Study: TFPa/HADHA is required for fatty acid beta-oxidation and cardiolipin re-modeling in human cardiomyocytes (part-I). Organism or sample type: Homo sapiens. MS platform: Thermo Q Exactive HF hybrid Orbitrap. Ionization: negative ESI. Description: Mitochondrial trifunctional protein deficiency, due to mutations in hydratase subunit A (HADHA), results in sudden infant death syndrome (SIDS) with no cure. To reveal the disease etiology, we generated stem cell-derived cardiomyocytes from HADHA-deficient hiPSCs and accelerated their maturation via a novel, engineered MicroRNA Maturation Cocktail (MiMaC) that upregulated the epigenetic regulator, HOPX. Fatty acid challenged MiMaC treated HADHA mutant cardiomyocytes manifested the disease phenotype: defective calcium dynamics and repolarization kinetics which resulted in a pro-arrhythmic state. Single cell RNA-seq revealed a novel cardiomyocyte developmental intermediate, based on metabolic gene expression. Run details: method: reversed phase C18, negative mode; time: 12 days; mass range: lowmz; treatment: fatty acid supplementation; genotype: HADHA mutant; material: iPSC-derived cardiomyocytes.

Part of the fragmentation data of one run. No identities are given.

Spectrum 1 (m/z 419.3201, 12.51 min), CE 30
97.0643 100
113.4799 49
124.0140 43
199.5976 46
220.6717 75
334.4905 48

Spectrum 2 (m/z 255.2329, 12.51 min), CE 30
213.5928 1
255.2329 100

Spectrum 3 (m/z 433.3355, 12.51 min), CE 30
158.8786 8
270.8220 10
331.2678 100
373.3165 68

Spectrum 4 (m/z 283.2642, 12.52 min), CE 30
70.8141 1
214.1656 1
283.2642 100

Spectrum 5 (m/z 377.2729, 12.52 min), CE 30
72.0804 10
208.2669 11
213.0766 100
273.1337 10
292.2067 11
304.2538 12

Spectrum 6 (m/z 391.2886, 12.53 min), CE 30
87.0073 8
142.1200 7
331.2675 100
366.3626 7

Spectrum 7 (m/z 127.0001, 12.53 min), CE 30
88.0156 87
94.3161 100

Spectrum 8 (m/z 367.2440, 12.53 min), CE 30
74.2095 18
108.4390 15
115.9194 19
152.6070 19
206.4729 19
215.4133 100

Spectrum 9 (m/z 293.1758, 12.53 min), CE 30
71.0124 6
96.9589 4
192.1150 5
193.1592 9
220.1466 33
221.1543 92
236.1051 100
249.1856 4
293.1774 34

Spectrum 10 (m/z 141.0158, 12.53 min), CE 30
84.8608 63
98.9548 100
112.6438 55

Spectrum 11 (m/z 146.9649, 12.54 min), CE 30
101.7577 79
111.9964 82
113.5212 100
139.0924 98

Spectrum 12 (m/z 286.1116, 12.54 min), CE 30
87.9160 7
166.0320 25
183.9666 8
184.0427 100
201.9782 34
209.7558 7
225.9799 21
226.0904 28

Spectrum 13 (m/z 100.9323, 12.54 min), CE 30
83.9298 1
100.9323 100

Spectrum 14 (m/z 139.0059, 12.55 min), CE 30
96.9588 100
139.0060 34

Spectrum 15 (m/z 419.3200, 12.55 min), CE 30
71.0125 68
87.0071 86
97.0646 100
113.0599 77
172.0288 66
315.2564 69
407.8470 76

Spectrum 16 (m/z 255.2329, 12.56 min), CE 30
213.5935 1
255.2328 100

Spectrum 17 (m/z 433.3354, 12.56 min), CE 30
87.0074 12
267.7726 13
331.2664 100
373.3144 68

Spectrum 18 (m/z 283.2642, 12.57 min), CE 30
213.0731 1
213.0983 1
283.2642 100

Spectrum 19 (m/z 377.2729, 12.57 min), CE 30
72.0956 83
96.9025 100
130.0267 77
144.0100 86
158.1413 88
168.0503 74

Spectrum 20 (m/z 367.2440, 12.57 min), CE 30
118.0739 91
143.8216 96
205.8262 100

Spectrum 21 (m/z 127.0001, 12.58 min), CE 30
74.7763 95
83.8317 100

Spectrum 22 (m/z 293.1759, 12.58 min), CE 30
71.0126 6
96.9592 4
193.1590 9
220.1463 32
221.1292 2
221.1543 100
236.1052 98
249.1864 2
293.1773 32

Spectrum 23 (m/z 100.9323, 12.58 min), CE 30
99.9246 45
100.9122 1
100.9323 100

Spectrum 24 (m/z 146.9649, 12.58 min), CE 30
71.6058 100
83.3517 84
102.8283 83

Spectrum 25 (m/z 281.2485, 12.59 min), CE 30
222.0393 1
281.2485 100

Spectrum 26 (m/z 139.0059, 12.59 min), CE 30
96.9588 100
139.0058 31

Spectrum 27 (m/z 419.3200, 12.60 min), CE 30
87.0078 64
97.0644 100
113.0596 70
269.0001 41
377.6883 42
412.0833 50

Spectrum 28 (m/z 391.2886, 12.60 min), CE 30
80.5833 9
83.4795 9
84.5415 11
108.1873 11
115.4890 11
148.1622 11
161.5162 12
213.5996 100
268.6206 11
331.2671 83

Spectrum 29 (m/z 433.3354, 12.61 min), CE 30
216.2322 35
216.2546 34
305.6934 15
311.3116 20
331.2665 100
373.3130 54
431.2056 17

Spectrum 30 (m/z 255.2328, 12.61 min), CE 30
255.1700 1
255.2328 100
255.2978 1
